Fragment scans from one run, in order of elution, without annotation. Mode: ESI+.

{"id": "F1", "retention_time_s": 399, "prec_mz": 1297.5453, "moz": [127.0554, 145.0715, 146.0644, 146.0935, 163.0772, 289.1280, 325.1530, 325.2021, 326.1628, 487.2316, 488.2348, 649.2953, 650.2934, 1295.4878], "intensity": [4, 7, 4, 4, 18, 6, 100, 4, 18, 19, 5, 5, 5, 4]}

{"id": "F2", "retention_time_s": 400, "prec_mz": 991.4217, "moz": [97.0400, 145.0678, 155.1040, 163.0784, 164.0972, 253.1036, 289.1315, 309.2033, 320.1683, 325.1526, 326.1573, 327.1602, 398.8358, 757.9651], "intensity": [7, 57, 15, 78, 10, 7, 11, 6, 7, 100, 15, 8, 6, 6]}

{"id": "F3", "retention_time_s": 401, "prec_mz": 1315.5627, "moz": [145.0697, 155.1106, 163.0820, 164.0808, 325.1494, 325.3103, 326.1502, 327.1582, 343.1606, 487.2289, 488.2179, 613.2526, 649.2925, 811.3663], "intensity": [6, 4, 15, 4, 100, 4, 16, 5, 4, 26, 8, 3, 5, 4]}

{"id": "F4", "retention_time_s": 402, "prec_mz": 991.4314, "moz": [127.0526, 136.0760, 145.0661, 147.0747, 155.0966, 163.0798, 231.1330, 264.0824, 289.1248, 325.1530, 326.1602, 487.2252, 549.2171, 936.2614], "intensity": [7, 5, 29, 5, 8, 84, 5, 5, 10, 100, 17, 6, 6, 5]}

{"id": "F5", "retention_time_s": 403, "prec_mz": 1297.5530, "moz": [145.0654, 155.1019, 163.0801, 164.0818, 289.1305, 290.1419, 325.1547, 326.1544, 327.1593, 487.2234, 649.2901, 808.2335, 1083.3370, 1175.5216], "intensity": [19, 3, 24, 3, 3, 3, 100, 12, 3, 18, 3, 3, 2, 5]}

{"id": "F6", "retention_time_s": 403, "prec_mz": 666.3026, "moz": [127.0585, 145.0677, 146.0709, 163.0804, 180.1145, 289.1266, 300.1794, 410.0994, 424.1279, 442.1088, 540.0563, 622.1035, 623.1042, 623.1858], "intensity": [7, 32, 7, 10, 7, 5, 5, 5, 5, 6, 8, 100, 15, 7]}

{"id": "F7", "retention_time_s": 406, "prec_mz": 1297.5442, "moz": [127.0508, 145.0666, 163.0830, 163.9285, 289.1326, 325.1506, 326.1560, 346.0663, 349.1244, 487.2294, 639.4927, 649.2935, 923.2959, 1175.5068], "intensity": [6, 18, 24, 4, 8, 100, 16, 5, 6, 12, 4, 9, 5, 6]}

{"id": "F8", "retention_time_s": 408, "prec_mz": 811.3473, "moz": [97.0424, 109.0432, 127.0555, 128.0558, 145.0674, 145.1013, 146.0673, 163.0793, 164.0793, 181.0902, 289.1266, 325.1543, 326.1580, 378.0877], "intensity": [3, 2, 19, 4, 100, 3, 2, 86, 2, 4, 9, 78, 6, 3]}

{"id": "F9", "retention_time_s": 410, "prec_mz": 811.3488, "moz": [97.0389, 109.0435, 127.0520, 128.0582, 145.0663, 145.1024, 146.0718, 163.0798, 164.0842, 259.1060, 289.1254, 325.1507, 326.1589, 348.1172], "intensity": [2, 6, 17, 6, 100, 3, 17, 67, 14, 3, 9, 54, 3, 3]}

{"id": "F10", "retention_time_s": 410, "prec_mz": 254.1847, "moz": [98.0746, 100.0740, 112.0958, 125.0854, 155.0971, 167.1392, 168.1479, 178.1123, 194.1515, 195.1374, 196.1395, 220.1437, 237.1692, 254.1879], "intensity": [3, 2, 2, 12, 3, 17, 2, 2, 7, 100, 12, 3, 3, 7]}

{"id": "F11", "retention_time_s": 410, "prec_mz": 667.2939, "moz": [97.0368, 127.0548, 145.0684, 163.0825, 203.0829, 289.1236, 325.1511, 425.1700, 478.0363, 540.0688, 558.0896, 566.1767, 622.1036, 623.1061], "intensity": [4, 6, 14, 14, 4, 6, 9, 5, 4, 7, 6, 4, 100, 21]}

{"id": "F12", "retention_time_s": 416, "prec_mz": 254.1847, "moz": [98.0709, 122.1113, 125.0858, 153.0825, 167.1390, 168.1415, 194.1535, 195.1363, 195.2020, 196.1403, 197.1421, 221.1374, 237.1632], "intensity": [5, 1, 6, 1, 17, 3, 5, 100, 1, 13, 1, 1, 1]}

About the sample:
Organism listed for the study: Colostethus panamansis
Instrument: maXis
Sample: setting: dorsal skin; medium: R2A broth; extract: ethyl acetate
Dataset: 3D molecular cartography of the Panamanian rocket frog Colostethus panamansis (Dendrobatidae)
